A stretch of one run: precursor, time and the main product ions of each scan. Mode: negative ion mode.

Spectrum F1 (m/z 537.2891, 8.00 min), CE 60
96.9587	999
79.9557	451
95.9509	153
80.9637	135
521.2690	126
61.9869	113
417.2511	102
291.7393	83
130.1178	75

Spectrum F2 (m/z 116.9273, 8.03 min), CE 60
99.9244	999
116.9272	140
100.9245	110

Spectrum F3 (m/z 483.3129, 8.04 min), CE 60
92.3443	999
92.3393	359
164.8291	330
170.4327	328
67.6614	319
202.4438	315
71.5239	314
178.2860	299
149.7481	297
78.2609	294
56.0183	252

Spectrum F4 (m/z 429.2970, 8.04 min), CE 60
87.0550	999
99.0551	539
74.0235	367
360.1937	282
83.9015	228
58.0281	217
119.1448	213
282.0690	213
66.9120	211
50.0372	161

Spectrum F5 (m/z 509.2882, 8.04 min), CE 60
78.9575	999
96.9586	223
79.9556	145
454.1860	124
400.3560	109
78.9806	107

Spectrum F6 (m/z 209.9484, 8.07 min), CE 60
61.9869	999
159.2618	55
72.6833	54
112.4655	53
175.6345	52
162.8934	51
98.5593	48
57.1692	47
66.2059	42

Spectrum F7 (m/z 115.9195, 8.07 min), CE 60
99.9244	999
115.9194	82
100.9244	32
97.9297	18

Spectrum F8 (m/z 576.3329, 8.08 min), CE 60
140.0495	999
142.0650	170
168.0443	97
63.9707	83
178.9776	81
123.1639	78
99.9241	76
83.9800	74
65.9638	68
61.9869	62

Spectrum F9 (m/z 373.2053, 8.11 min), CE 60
79.9559	999
92.3417	23

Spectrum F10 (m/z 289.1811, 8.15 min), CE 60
92.3420	999
56.3976	276
120.7174	260
59.2702	207
56.1960	203
62.9322	198

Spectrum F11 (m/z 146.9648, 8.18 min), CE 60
61.9869	999
87.9239	32
58.9575	18

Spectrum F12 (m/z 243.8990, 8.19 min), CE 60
61.9869	999
119.9225	23
110.8678	22
99.9247	21
69.0642	19
70.9135	17

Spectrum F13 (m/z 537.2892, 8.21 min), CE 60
96.9586	999
79.9558	219
95.9510	117
80.9640	36
398.1074	32
124.9325	31
397.6710	30
104.1236	30
232.2695	30
103.8781	24

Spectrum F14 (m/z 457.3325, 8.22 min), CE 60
457.3315	999
83.0487	759
363.7181	498
337.3566	443
96.9270	373

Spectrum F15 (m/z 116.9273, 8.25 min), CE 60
99.9244	999
116.9272	122
100.9247	104

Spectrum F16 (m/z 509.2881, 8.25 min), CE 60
78.9576	999
96.9585	140
277.2603	69
352.0662	68
79.9562	66
145.1255	64
330.9245	60

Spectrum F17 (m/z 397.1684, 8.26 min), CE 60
99.9245	999
116.9274	660
115.9192	100
115.0897	79
162.0568	70

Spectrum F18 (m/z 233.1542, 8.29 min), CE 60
233.1542	999
217.1234	368
214.6404	220
91.2948	182
53.7418	174
129.3666	173
214.2330	171
150.5417	156
76.1620	154
91.3517	154
69.2448	151
53.8065	150

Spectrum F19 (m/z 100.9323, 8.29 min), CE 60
100.9320	999
72.0025	119
51.0109	97

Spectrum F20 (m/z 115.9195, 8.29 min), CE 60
99.9244	999
115.9194	101
100.9245	32
97.9300	15

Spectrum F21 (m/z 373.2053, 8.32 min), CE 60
79.9559	999
149.0594	72
143.0513	38
351.0765	38
349.1031	34
158.0369	33

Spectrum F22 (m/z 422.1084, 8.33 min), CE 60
125.8719	999
61.9870	511
126.8799	413
348.9749	269
218.2525	263
188.9882	259
296.8141	253
262.0412	249
296.1939	244
154.0858	240

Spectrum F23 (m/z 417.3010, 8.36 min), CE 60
99.9243	999
353.0838	781
290.9640	760
67.9371	734
61.9868	697
124.9309	683
301.2572	627
82.9657	593

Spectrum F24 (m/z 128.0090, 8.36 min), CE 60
92.3428	999
59.4966	730
81.7009	636
72.1210	590
109.2844	589
85.0374	582
75.0531	581
117.2274	575
69.1562	561
77.9230	555
117.2454	551
60.3237	543

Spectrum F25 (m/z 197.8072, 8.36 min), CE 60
61.9869	999
162.8382	277
160.8413	72
97.9215	30

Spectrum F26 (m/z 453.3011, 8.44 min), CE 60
83.0489	999
367.1130	774
139.8152	772
371.4178	669
327.8232	654
69.0473	599

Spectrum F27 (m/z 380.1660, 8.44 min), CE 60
99.9244	999
182.1945	70
101.9855	65
124.8714	65
170.9147	63
286.8039	62
65.9725	51

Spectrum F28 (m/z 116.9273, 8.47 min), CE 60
99.9244	999
116.9272	141
100.9245	114

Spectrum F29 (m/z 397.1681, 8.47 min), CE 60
99.9243	999
116.9271	801
115.9192	234
100.9319	54
100.9247	44
61.9866	44
117.9274	42
348.8453	37
197.1548	35
310.9035	33
326.3073	33
230.1477	32
131.1147	32

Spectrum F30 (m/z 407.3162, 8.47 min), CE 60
81.0329	999
402.7046	807
402.6530	664
108.0236	652
242.7239	639
53.0226	584
61.0070	566

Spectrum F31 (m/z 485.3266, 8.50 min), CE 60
89.8867	999
132.0240	929
403.0134	901
418.1743	847
268.8445	793

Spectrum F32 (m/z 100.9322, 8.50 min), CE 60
99.9243	999
100.9244	88
100.9320	54
100.9595	36

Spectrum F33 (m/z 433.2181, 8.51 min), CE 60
61.9866	999
271.2182	762
263.8128	757
97.9513	756

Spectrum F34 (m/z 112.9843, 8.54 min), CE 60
97.9300	999
92.3439	164
89.8273	73
55.9987	66
80.3531	63
59.9244	58
50.2126	57
61.5203	54

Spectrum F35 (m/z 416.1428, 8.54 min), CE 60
99.9243	999
118.8983	381
306.8097	97
112.9369	80
51.0700	66
53.0052	64

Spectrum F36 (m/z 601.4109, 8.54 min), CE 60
391.4718	999
521.3726	939
441.6740	845
238.2221	809
61.9869	763
54.0660	617
56.0446	610

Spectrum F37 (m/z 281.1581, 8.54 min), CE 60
92.3413	999
113.4944	610
75.5313	604
131.1101	602
55.5264	582
97.6974	567
103.7220	562
53.9078	561
119.6709	542
70.9396	520
60.2145	517
70.7289	491
56.7024	491

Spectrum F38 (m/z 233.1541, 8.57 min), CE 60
92.3425	999
160.1384	599
165.3715	563
194.4125	543
67.7668	522
127.5926	516
64.3755	488
51.1812	463
62.2661	449

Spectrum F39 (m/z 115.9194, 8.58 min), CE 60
99.9244	999
115.9194	103
100.9245	40
97.9300	12

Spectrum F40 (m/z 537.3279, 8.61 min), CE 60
96.9587	999
223.7815	581
61.9871	528
78.9573	458
111.9402	457
63.9174	444

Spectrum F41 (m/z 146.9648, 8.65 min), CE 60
61.9870	999
87.9239	54
58.9576	24

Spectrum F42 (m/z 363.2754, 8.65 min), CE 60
96.9589	999
99.9242	692
326.0829	493
79.9560	470
346.9226	426
78.8997	370

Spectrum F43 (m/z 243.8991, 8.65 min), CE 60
61.9869	999
160.4136	30
173.9424	25
54.9405	22
64.8038	22
82.5025	22
68.4677	22

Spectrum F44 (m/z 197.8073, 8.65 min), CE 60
61.9869	999
162.8381	310
160.8401	65
118.9602	58
75.9810	51
145.9348	49

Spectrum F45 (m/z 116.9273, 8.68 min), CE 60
99.9244	999
116.9272	127
100.9246	115

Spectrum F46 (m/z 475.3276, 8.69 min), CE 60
92.3437	999
61.9868	234
104.5440	232
264.5289	225
81.4873	219
439.4720	208
73.9490	202
73.3687	198
75.6408	193
68.3772	192
92.3384	187
70.7147	173

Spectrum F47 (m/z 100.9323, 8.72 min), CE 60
99.9244	999
100.9244	83
100.9321	65
100.9594	33

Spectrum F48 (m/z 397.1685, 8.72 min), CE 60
99.9241	999
116.9272	889
326.7904	262
128.0921	226
88.1045	204

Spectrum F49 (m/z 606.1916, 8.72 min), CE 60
127.8689	999
125.8720	388
83.5829	179
55.9057	176
105.8331	176
108.8340	174
85.2217	170
52.7844	168
93.5803	158
70.1747	152
72.3066	150
61.4303	146

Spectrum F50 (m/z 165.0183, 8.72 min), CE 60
61.9868	999
75.2990	577
50.2050	559
113.0624	550
125.6290	541
155.3428	529
115.3132	522
67.5186	507

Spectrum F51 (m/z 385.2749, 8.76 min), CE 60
135.0435	999
92.3431	713
237.3225	678
67.1355	644
70.0419	644
62.1348	620
58.2425	556
68.1838	551
68.3636	544

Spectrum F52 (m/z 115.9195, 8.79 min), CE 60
99.9244	999
115.9194	110
100.9244	38
97.9301	16

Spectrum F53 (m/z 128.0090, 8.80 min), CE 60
99.9242	999
125.1340	839
50.0721	694
54.0457	672

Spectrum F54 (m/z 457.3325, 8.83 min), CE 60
457.3309	999
160.1271	859
127.0725	757
85.9659	751
85.9274	726
90.9942	709

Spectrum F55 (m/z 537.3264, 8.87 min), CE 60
95.9512	999
79.9559	926
96.9587	531
61.9868	180
115.9193	136
340.6972	116
89.1183	114
495.4164	111

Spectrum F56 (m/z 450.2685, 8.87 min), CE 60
63.9611	999
99.9848	660
92.3414	390
377.3405	157
105.7933	146
56.7205	132
87.4496	130
56.5465	126

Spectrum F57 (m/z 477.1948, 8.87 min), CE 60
99.9246	999
116.9274	950
78.9576	297
96.9587	188
66.9014	146
176.1994	146
51.0457	103

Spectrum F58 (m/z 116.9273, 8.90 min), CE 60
99.9244	999
100.9245	127
116.9273	107

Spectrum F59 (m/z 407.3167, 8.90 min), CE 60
92.3433	999
176.9075	248
206.6806	248
319.7441	247
154.8495	225
180.4482	225
109.2540	207
83.2971	205
81.7412	200

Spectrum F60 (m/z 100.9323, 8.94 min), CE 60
99.9244	999
100.9245	93
100.9322	69
100.9595	31

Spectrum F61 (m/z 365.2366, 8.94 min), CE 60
96.9587	999
145.0720	81
79.9559	78
244.8649	56
58.9998	49

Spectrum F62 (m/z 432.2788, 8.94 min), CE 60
107.0158	999
158.1586	232
107.0866	219
91.0477	211

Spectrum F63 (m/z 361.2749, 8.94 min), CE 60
81.0332	999
253.9596	965
68.9981	958
173.8700	912

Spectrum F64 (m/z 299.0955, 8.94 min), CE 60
99.9244	999
116.9273	899
115.9193	81
100.9242	59
168.0706	44
62.0644	43
246.7540	43
66.9981	39

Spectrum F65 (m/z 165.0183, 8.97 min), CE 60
61.9868	999
99.9236	472
84.0255	441
77.1088	441
97.1100	424

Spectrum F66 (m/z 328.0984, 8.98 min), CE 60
99.9244	999
61.9869	70
100.9243	49
146.0012	43
61.9543	41
208.2030	40
115.9203	38
69.9811	31

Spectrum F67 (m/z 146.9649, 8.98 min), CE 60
61.9869	999
87.9239	29
58.9575	14

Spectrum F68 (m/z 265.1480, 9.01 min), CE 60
96.9587	999
79.9559	206
95.9509	46
61.9870	11

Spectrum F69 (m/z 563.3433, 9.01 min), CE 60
243.1057	999
315.8769	962
368.2121	919
219.2377	899
99.9720	880
198.2383	877

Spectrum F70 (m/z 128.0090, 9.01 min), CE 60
92.3438	999
56.3547	563
91.0964	548
84.7489	519
69.0423	472
52.1173	452
62.6815	439

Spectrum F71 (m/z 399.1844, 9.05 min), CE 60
116.9272	999
99.9245	921
115.9193	262
100.9321	58
85.0979	35

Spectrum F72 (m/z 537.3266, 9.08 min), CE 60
95.9507	999
79.9558	910
96.9586	464
80.9637	275
162.8383	247
226.8883	218
356.7760	195
308.3730	183

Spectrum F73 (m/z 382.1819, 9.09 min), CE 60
99.9243	999
309.0190	63
96.9590	62
235.7403	61
366.1647	54
73.0274	49

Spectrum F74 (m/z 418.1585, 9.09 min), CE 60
99.9244	999
118.8984	455
61.9868	203
352.9191	51
155.8677	40

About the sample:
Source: Rattus norvegicus
Instrument: Thermo Q Exactive Orbitrap
Preparation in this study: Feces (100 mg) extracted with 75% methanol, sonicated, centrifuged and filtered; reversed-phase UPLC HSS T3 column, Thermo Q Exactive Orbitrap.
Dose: 0.07875 g/kg body weight
Time: 2 weeks
Material: feces
Health: CCl4-induced liver fibrosis
Treatment: Rhododendron molle extract
Project: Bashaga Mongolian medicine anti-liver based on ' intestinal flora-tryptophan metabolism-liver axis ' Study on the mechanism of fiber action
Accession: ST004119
